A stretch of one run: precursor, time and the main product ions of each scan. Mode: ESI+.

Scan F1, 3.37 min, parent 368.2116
mass, int
251.1241, 100
167.0696, 29
252.1333, 24
349.1982, 23
233.1113, 19
293.1364, 19
368.2106, 19
366.1926, 16
125.0945, 15
193.0891, 14

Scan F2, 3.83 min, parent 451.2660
mass, int
451.2648, 100
449.2527, 54
251.1599, 21
133.1042, 19
335.1799, 17
123.0430, 15
189.1260, 14
433.2562, 14
165.0558, 13
431.2357, 13

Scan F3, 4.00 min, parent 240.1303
mass, int
105.0343, 100
106.0363, 13
163.0764, 13
83.0867, 7
199.0492, 6
145.1028, 6
97.0661, 6
149.0173, 6
109.1242, 5
130.0813, 5

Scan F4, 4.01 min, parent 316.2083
mass, int
212.1993, 100
95.0849, 18
105.0715, 12
155.1427, 12
213.2037, 10
127.0736, 10
191.1086, 8
121.0650, 8
165.0534, 8
151.0737, 7

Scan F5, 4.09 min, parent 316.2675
mass, int
212.2013, 100
213.2038, 15
155.1440, 14
156.1498, 4
214.2070, 3
95.0843, 3
125.0637, 1
142.0698, 1

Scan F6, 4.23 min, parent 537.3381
mass, int
537.3381, 100
535.3232, 54
477.2882, 10
133.1022, 9
517.3163, 9
365.2073, 8
231.1332, 8
325.1081, 7
379.2135, 7
419.2373, 7

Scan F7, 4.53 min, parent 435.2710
mass, int
435.2702, 100
433.2533, 27
119.0923, 11
193.1208, 8
230.1504, 8
417.2578, 8
113.0977, 7
140.0806, 7
197.1321, 7
232.0788, 7

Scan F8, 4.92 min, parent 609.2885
mass, int
609.2859, 100
209.0788, 25
607.3448, 23
227.1331, 21
245.1397, 21
435.2065, 20
423.2036, 20
207.1370, 18
109.1033, 15
399.2378, 15

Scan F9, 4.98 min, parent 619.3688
mass, int
540.0054, 100
558.0183, 43
477.9881, 39
415.9729, 24
475.9942, 22
455.9855, 21
393.9720, 21
413.9766, 20
289.9424, 17
331.9550, 16

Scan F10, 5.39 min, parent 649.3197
mass, int
649.3194, 100
249.1089, 32
461.2125, 24
647.3423, 22
423.1979, 18
163.1133, 14
125.0960, 13
207.1369, 12
189.1150, 12
223.1320, 12

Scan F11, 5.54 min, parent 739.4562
mass, int
739.4578, 100
737.4133, 35
409.2162, 20
125.0956, 18
221.1168, 16
223.1290, 15
211.0968, 15
165.0930, 14
209.1154, 14
395.2395, 14

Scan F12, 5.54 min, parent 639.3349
mass, int
227.1278, 100
639.3369, 41
397.2227, 36
415.2307, 30
453.2461, 29
245.1359, 27
228.1341, 27
623.3384, 24
163.1132, 23
125.0953, 22

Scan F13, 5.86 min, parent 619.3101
mass, int
619.3099, 100
540.0069, 45
558.0164, 21
477.9885, 20
475.9966, 14
455.9849, 12
393.9702, 11
499.3611, 8
331.9564, 7
289.9448, 5

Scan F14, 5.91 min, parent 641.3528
mass, int
561.3958, 100
562.3997, 41
227.1296, 12
623.4226, 10
563.4051, 8
639.3323, 8
241.1573, 8
265.1917, 6
639.3885, 6
264.1517, 6

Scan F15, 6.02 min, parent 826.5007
mass, int
531.2565, 100
532.2618, 31
435.2406, 12
732.5429, 11
227.1172, 10
823.4807, 10
361.1863, 9
824.4594, 9
453.3041, 8
823.5566, 8

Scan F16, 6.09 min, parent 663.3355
mass, int
663.3348, 100
543.3842, 5
205.1225, 3
184.0740, 3
239.1253, 2
544.3878, 2
107.0868, 2
385.2152, 2
185.0867, 2
187.1501, 2

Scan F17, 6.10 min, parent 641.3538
mass, int
561.3965, 100
562.4012, 38
595.3428, 12
639.4186, 10
639.3509, 8
563.3986, 7
451.2234, 6
227.1285, 6
361.1941, 5
323.1915, 5

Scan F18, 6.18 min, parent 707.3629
mass, int
707.3603, 100
607.4269, 6
605.4204, 5
587.4294, 5
606.4312, 5
260.2083, 3
705.4231, 3
227.1257, 3
500.2990, 3
171.1064, 3

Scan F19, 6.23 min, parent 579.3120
mass, int
579.3137, 100
189.1157, 16
391.2058, 15
577.3368, 12
227.1257, 9
369.2262, 9
171.1034, 8
125.0993, 8
193.1195, 8
177.1161, 7

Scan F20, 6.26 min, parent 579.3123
mass, int
579.3103, 100
577.3327, 21
227.1301, 17
391.2131, 16
576.3229, 15
121.1001, 15
153.0900, 15
175.1479, 14
353.2016, 14
263.2401, 12

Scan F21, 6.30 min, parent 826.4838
mass, int
227.1290, 100
313.2744, 91
245.1386, 88
483.3666, 41
314.2787, 24
189.1124, 15
484.3724, 15
228.1315, 14
125.0991, 11
246.1441, 11

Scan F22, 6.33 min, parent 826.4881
mass, int
227.1285, 100
245.1380, 83
483.3665, 46
313.2712, 33
228.1286, 20
125.0976, 15
127.0749, 15
290.1128, 15
283.1526, 14
126.1012, 14

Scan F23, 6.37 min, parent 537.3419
mass, int
457.3504, 100
537.3412, 31
535.3353, 25
458.3496, 17
123.1135, 14
291.1956, 13
133.0952, 12
534.3229, 12
221.1376, 11
241.2167, 10

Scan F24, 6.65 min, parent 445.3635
mass, int
443.3341, 100
135.1152, 3
369.2950, 2
157.1008, 2
133.0921, 2
95.0875, 2
171.1161, 2
147.1176, 2
443.4188, 2
443.2402, 1

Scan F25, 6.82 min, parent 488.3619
mass, int
488.3625, 100
175.1143, 4
189.0920, 2
300.0912, 2
109.1012, 2
331.0467, 2
469.3057, 2
175.1556, 2
191.1529, 2
95.0848, 2

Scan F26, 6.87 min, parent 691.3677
mass, int
691.3663, 100
355.2859, 14
571.4149, 9
689.4291, 9
193.1200, 7
227.1261, 7
383.2241, 7
688.4210, 7
401.2180, 6
257.1558, 6

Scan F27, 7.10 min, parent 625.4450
mass, int
622.0274, 100
623.0322, 43
540.0059, 15
477.9906, 10
437.3394, 9
413.9804, 8
541.0067, 8
393.9743, 7
558.0107, 7
173.1346, 5

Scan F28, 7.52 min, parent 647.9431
mass, int
177.1135, 100
133.0872, 98
89.0611, 67
377.2154, 31
221.1395, 27
283.1761, 24
421.2424, 23
87.0473, 22
333.1884, 21
184.0757, 19

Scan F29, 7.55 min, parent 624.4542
mass, int
622.0287, 100
133.0866, 17
540.0086, 17
177.1117, 10
89.0609, 7
477.9892, 6
558.0163, 6
393.9706, 5
455.9856, 5
333.1887, 4

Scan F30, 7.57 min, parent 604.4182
mass, int
133.0860, 100
177.1125, 79
89.0608, 66
377.2129, 51
333.1855, 46
283.1734, 35
421.2456, 34
289.1549, 30
87.0477, 23
309.1912, 22

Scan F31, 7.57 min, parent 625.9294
mass, int
623.0322, 100
624.0375, 29
622.0313, 25
623.4226, 20
541.0157, 14
133.0862, 14
185.0983, 10
477.9901, 9
624.4246, 9
107.0888, 9

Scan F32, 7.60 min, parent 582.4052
mass, int
133.0852, 100
221.1395, 50
177.1137, 49
135.1033, 44
111.1198, 43
377.2158, 43
139.0768, 42
378.2206, 41
421.2465, 34
501.3416, 30

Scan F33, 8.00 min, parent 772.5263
mass, int
133.0860, 100
177.1113, 46
772.5175, 27
375.1994, 22
683.3690, 22
283.1724, 21
184.0722, 20
89.0605, 19
333.1886, 19
427.3077, 19

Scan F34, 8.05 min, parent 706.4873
mass, int
133.0875, 100
177.1141, 81
377.2112, 54
89.0609, 36
221.1380, 31
283.1737, 29
703.4297, 23
139.0738, 22
333.1872, 21
704.4811, 20

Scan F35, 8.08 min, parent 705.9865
mass, int
703.5114, 100
211.0903, 80
703.4478, 68
227.1284, 63
704.4744, 61
703.4963, 50
389.1936, 47
633.4885, 46
347.2180, 45
117.0920, 44

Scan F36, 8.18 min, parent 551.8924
mass, int
133.0858, 100
89.0599, 66
549.3763, 59
550.3806, 46
177.1121, 45
377.2154, 44
211.0933, 43
485.3416, 34
525.2874, 27
421.2457, 25

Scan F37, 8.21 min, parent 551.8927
mass, int
89.0611, 100
177.1145, 83
133.0866, 67
171.1021, 56
227.1276, 56
549.3871, 49
179.1100, 42
283.1760, 42
550.3810, 39
507.2751, 38

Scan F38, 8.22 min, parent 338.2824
mass, int
338.2836, 100
134.0987, 52
267.1997, 14
135.1030, 14
266.1898, 11
202.1603, 9
107.0868, 8
277.1908, 8
84.0570, 8
257.0890, 8

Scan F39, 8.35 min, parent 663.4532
mass, int
663.4460, 100
495.2662, 94
661.4616, 56
551.3279, 48
439.2029, 43
496.2708, 35
607.3878, 32
552.3307, 19
475.3349, 18
497.2721, 15

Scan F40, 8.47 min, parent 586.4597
mass, int
307.1874, 100
293.1737, 97
99.0439, 86
331.1553, 70
333.1700, 68
163.1127, 66
341.3059, 59
153.0941, 54
95.0861, 53
195.1036, 53

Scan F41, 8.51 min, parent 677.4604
mass, int
677.4626, 100
675.4771, 41
674.4688, 21
489.3542, 16
422.2254, 16
317.1724, 14
271.1731, 14
227.1294, 14
109.1014, 13
547.3928, 12

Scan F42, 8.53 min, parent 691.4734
mass, int
691.4747, 100
689.4619, 50
505.3529, 17
209.1164, 16
483.3651, 10
435.2339, 10
688.4930, 10
433.2226, 9
227.1311, 7
519.3647, 7

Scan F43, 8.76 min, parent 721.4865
mass, int
721.4856, 100
719.4984, 17
533.3812, 15
465.2436, 13
239.1257, 10
505.3502, 10
718.4952, 5
227.1277, 5
511.3963, 5
153.0900, 4

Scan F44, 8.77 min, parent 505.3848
mass, int
505.3855, 100
503.3655, 7
163.0740, 5
109.0745, 5
371.2166, 5
95.0538, 4
272.1280, 4
432.3827, 4
129.0658, 4
183.1032, 4

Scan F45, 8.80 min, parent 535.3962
mass, int
535.3950, 100
282.2799, 31
299.3109, 7
532.3633, 6
533.3760, 6
281.2924, 5
279.1603, 4
283.2816, 4
137.1383, 3
223.1327, 3

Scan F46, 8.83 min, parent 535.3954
mass, int
535.3970, 100
282.2789, 14
283.2829, 5
281.2982, 3
113.0596, 3
279.1526, 2
299.3013, 2
335.1614, 2
277.1814, 2
519.3991, 2

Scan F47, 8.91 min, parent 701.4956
mass, int
701.4966, 100
417.2236, 60
699.4835, 31
449.2853, 17
261.1482, 16
418.2304, 14
317.1734, 13
447.2794, 12
219.1403, 10
545.4061, 10

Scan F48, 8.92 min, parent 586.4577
mass, int
411.3616, 100
412.3645, 33
413.3713, 7
305.1723, 7
329.2125, 6
393.3521, 5
95.0876, 4
107.0853, 3
197.1214, 3
303.1570, 3

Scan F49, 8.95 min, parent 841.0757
mass, int
87.0465, 100
203.1302, 96
117.0916, 90
175.1332, 55
233.1756, 52
359.2090, 47
204.1315, 41
839.5592, 41
823.5459, 39
133.1036, 36

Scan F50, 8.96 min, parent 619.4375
mass, int
617.4365, 100
263.1606, 96
540.0032, 85
558.0117, 47
363.2163, 47
415.9734, 44
477.9911, 43
209.0815, 33
457.9911, 28
616.5807, 25

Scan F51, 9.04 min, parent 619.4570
mass, int
619.4542, 100
540.0045, 40
617.4412, 21
361.2004, 18
263.1607, 16
475.9999, 14
616.5841, 13
363.2140, 13
455.9915, 12
558.0156, 12

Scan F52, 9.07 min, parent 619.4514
mass, int
619.4545, 100
211.0952, 78
540.0062, 55
433.3446, 52
361.2324, 48
412.3617, 37
617.4509, 36
477.9836, 35
411.3615, 35
558.0174, 33

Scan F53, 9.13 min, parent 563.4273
mass, int
563.4253, 100
561.4091, 10
279.1575, 7
321.1649, 6
359.2552, 5
211.0997, 4
131.0879, 4
196.9309, 4
561.3226, 4
137.1010, 4

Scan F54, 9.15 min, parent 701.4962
mass, int
701.4985, 100
417.2245, 30
699.4876, 15
403.2454, 11
124.0861, 10
223.0939, 9
418.2330, 9
419.2358, 9
445.2913, 8
348.2233, 7

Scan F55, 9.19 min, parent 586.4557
mass, int
305.1725, 100
301.1750, 52
331.1898, 19
277.1388, 16
167.1045, 15
101.0621, 13
121.0999, 12
209.1235, 12
95.0513, 11
151.1098, 11

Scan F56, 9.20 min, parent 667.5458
mass, int
667.5492, 100
385.2298, 12
149.0977, 10
664.4832, 10
101.0713, 10
233.0787, 8
385.2022, 8
665.4797, 8
665.5118, 8
209.0735, 7

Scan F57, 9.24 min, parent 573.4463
mass, int
261.1457, 100
573.4479, 39
411.3626, 38
289.1790, 29
412.3620, 21
262.1494, 17
145.1029, 13
259.1303, 12
263.1574, 12
137.0940, 11

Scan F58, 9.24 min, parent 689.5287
mass, int
689.5224, 100
433.2928, 47
687.5090, 45
319.1879, 30
309.2794, 29
431.2727, 27
402.2295, 20
573.4487, 20
574.4529, 19
686.5081, 18

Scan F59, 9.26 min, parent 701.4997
mass, int
701.4977, 100
417.2246, 68
699.4798, 26
447.2726, 24
309.2777, 23
419.2360, 21
347.2151, 18
415.2098, 15
418.2374, 14
167.1093, 13

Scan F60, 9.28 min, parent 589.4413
mass, int
589.4429, 100
279.1578, 7
331.2233, 7
587.4405, 5
587.4564, 5
215.1041, 5
281.1537, 5
183.1023, 5
347.2189, 4
333.2082, 4

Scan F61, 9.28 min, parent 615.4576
mass, int
317.1712, 100
615.4616, 49
318.1733, 27
301.1386, 25
307.1841, 16
613.4343, 14
329.2062, 13
133.0898, 12
303.1496, 12
189.0933, 11

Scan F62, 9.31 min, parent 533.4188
mass, int
263.1617, 100
264.1638, 33
533.4126, 27
531.3989, 20
181.0819, 10
190.1162, 9
165.0791, 8
225.1658, 8
404.9755, 8
517.2820, 8

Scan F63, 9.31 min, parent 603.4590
mass, int
347.2202, 100
603.4584, 27
348.2224, 17
319.1848, 10
601.4362, 9
317.1731, 9
151.1094, 7
125.0962, 5
345.2069, 5
345.2435, 5

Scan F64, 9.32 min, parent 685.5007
mass, int
401.2308, 100
685.4994, 58
402.2335, 19
683.4891, 14
431.2758, 13
403.2404, 11
309.2779, 9
347.2191, 9
682.5535, 7
431.0847, 7

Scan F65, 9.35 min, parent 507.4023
mass, int
507.4004, 100
505.3351, 13
505.2324, 10
461.3611, 9
113.0617, 9
469.2242, 8
221.1141, 8
469.3968, 7
447.2755, 7
124.0811, 7

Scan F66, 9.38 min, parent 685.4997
mass, int
401.2305, 100
685.4995, 45
402.2324, 37
281.2475, 10
431.2741, 6
682.5686, 5
403.2346, 5
683.4860, 5
177.1302, 4
399.2169, 4

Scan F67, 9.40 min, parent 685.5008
mass, int
401.2297, 100
685.4987, 47
402.2325, 37
431.2781, 13
683.4803, 8
682.5530, 7
429.2616, 6
403.2353, 6
391.2392, 5
153.0900, 5

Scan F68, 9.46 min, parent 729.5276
mass, int
729.5266, 100
727.5089, 52
417.2240, 43
727.5442, 33
419.2415, 25
726.6218, 22
445.2559, 20
726.5327, 18
415.2047, 17
443.2394, 13

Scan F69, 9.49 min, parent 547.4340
mass, int
263.1623, 100
547.4331, 17
264.1664, 10
217.1113, 7
265.1715, 4
197.0877, 3
251.1467, 3
135.1171, 3
340.1641, 3
381.1551, 3

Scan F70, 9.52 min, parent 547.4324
mass, int
263.1627, 100
547.4332, 21
264.1659, 18
217.1217, 2
281.1735, 1
101.0617, 1
159.1211, 1

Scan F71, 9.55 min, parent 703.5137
mass, int
703.5123, 100
361.2371, 45
701.5125, 39
309.2817, 32
347.2208, 25
310.2790, 23
363.2508, 20
447.2740, 19
295.1523, 19
355.0602, 17

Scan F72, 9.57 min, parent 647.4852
mass, int
647.4846, 100
361.2356, 52
645.5066, 21
645.4836, 17
363.2143, 13
391.2439, 11
359.2232, 10
362.2371, 10
333.1978, 10
334.2031, 10

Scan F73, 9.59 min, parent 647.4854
mass, int
647.4854, 100
363.2123, 19
361.2343, 19
645.4726, 18
347.2222, 15
318.1838, 15
362.2449, 15
179.1067, 12
282.2467, 10
317.1760, 10

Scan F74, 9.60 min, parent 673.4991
mass, int
673.4977, 100
333.1666, 58
361.2356, 30
389.2326, 29
363.2149, 28
334.1684, 22
669.9106, 19
670.5103, 18
671.5187, 18
335.1809, 18

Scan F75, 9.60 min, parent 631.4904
mass, int
319.1878, 100
631.4857, 57
347.2211, 28
629.4730, 24
345.2017, 20
283.2666, 18
629.5507, 13
307.1890, 12
320.1939, 12
346.2039, 12

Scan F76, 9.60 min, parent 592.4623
mass, int
592.4608, 100
125.0657, 16
263.1205, 16
310.3072, 16
589.4401, 15
311.1985, 14
279.1571, 13
428.2765, 13
291.1605, 12
248.2136, 12

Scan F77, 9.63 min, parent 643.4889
mass, int
317.1728, 100
643.4941, 34
318.1737, 21
361.2395, 20
359.2186, 20
347.2258, 18
641.4780, 15
167.1073, 14
277.1846, 14
361.1989, 14

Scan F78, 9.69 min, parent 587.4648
mass, int
331.2237, 100
587.4710, 26
332.2264, 23
283.2572, 9
277.1754, 8
303.1960, 8
285.1772, 8
151.1112, 7
193.1265, 7
263.1614, 7

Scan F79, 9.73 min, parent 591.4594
mass, int
591.4581, 100
233.1205, 13
588.5406, 9
304.1954, 6
234.1174, 6
503.4074, 5
321.1683, 5
588.6244, 5
284.2659, 5
263.1300, 4

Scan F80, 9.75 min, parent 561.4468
mass, int
263.1619, 100
561.4515, 29
264.1638, 24
559.5222, 11
559.3746, 8
217.1257, 8
397.1825, 7
125.1370, 5
279.1306, 5
518.3287, 5

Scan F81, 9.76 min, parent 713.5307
mass, int
401.2335, 100
713.5319, 47
431.2776, 32
429.2569, 19
402.2362, 13
403.2444, 13
149.0952, 10
375.2122, 10
211.0882, 9
280.1609, 9

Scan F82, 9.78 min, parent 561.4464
mass, int
263.1616, 100
264.1628, 22
561.4466, 16
559.3688, 13
559.5166, 10
248.3046, 9
155.0700, 7
237.1198, 7
165.0214, 6
333.1483, 6

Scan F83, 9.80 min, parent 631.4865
mass, int
347.2185, 100
348.2209, 32
631.4906, 27
345.2426, 11
629.4686, 9
319.1884, 8
255.2300, 6
349.2279, 5
629.4217, 5
151.1119, 5

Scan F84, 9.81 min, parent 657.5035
mass, int
317.1713, 100
657.4992, 50
318.1775, 29
361.2360, 28
347.2214, 17
373.2342, 14
345.2064, 13
362.2388, 9
321.2456, 8
283.2610, 7

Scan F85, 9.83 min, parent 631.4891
mass, int
347.2193, 100
348.2224, 17
283.2618, 16
631.4821, 14
412.3716, 10
629.5125, 8
255.2354, 7
319.1861, 6
135.1149, 5
309.1801, 5

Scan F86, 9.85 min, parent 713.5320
mass, int
401.2298, 100
713.5304, 41
431.2784, 18
402.2346, 10
711.5173, 7
432.2772, 5
429.2626, 5
711.5702, 5
163.0764, 5
485.2546, 4

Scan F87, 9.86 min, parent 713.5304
mass, int
401.2287, 100
713.5350, 49
431.2739, 48
711.5167, 15
402.2328, 14
413.2567, 12
711.3786, 11
197.0818, 10
208.1386, 10
429.2601, 10

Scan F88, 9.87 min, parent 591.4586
mass, int
591.4593, 100
279.1604, 14
310.3089, 12
293.1384, 12
588.5544, 11
589.4440, 11
177.0983, 10
256.2499, 10
341.1046, 10
327.3435, 9

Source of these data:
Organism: Homo sapiens
MS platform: maXis
Run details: extract: methanol 100%; time: clinic visit; side: Left; treatment: immunosuppressant therapy after organ transplant; material: hand skin swab; clinical group: transplant recipients, chronic illness; method: reverse phase C18, ESI positive, maXis Impact HD
Study: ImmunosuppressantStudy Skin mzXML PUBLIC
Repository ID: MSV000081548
